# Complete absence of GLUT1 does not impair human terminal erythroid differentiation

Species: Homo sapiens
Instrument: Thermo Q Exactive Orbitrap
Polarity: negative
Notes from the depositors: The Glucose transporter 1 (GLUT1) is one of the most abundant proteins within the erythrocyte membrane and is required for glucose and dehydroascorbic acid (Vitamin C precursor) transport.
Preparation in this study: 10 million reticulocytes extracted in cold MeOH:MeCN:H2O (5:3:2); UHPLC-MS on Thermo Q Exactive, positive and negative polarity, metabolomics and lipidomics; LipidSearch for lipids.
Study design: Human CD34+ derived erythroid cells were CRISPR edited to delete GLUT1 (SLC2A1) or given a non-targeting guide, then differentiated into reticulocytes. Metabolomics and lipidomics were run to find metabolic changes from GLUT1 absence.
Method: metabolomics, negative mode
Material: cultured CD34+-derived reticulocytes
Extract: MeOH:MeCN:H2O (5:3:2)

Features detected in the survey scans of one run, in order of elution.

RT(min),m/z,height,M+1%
1.60,210.9210,2.4e3,-
1.60,213.0551,2.2e3,-
1.60,302.8647,2.0e3,-
1.60,266.9411,1.8e3,-
1.60,236.8701,1.7e3,-
1.60,261.0254,1.7e3,-
1.60,238.8845,1.6e3,-
1.60,173.9565,1.5e3,-
1.60,128.9792,1.3e3,-
1.60,178.9778,1.3e3,-
1.61,187.0090,3.8e4,-
1.61,202.9867,3.6e4,-
1.61,160.9755,2.6e4,-
1.61,201.0248,1.7e4,-
1.61,159.0138,9.9e3,-
1.61,137.8905,5.7e3,-
1.61,220.9131,3.4e3,-
1.61,259.0733,3.2e3,-
1.61,192.9640,2.8e3,-
1.61,236.9919,2.8e3,-
1.61,108.9224,2.6e3,-
1.61,180.9651,2.6e3,-
1.61,286.9738,2.3e3,-
1.61,294.9359,2.2e3,-
1.61,197.0035,2.1e3,-
1.61,244.9632,2.1e3,-
1.61,194.9809,2.1e3,-
1.61,288.9473,1.9e3,-
1.61,252.9252,1.8e3,-
1.61,352.8624,1.8e3,-
1.61,224.9734,1.8e3,-
1.61,250.1446,1.6e3,-
1.61,350.8699,1.5e3,-
1.61,198.9652,1.4e3,-
1.62,198.9702,2.7e3,-
1.62,242.9793,2.7e3,-
1.62,803.1063,2.0e3,67
1.62,224.9380,1.8e3,-
1.62,305.1973,1.4e3,-
1.63,132.9803,7.1e3,-
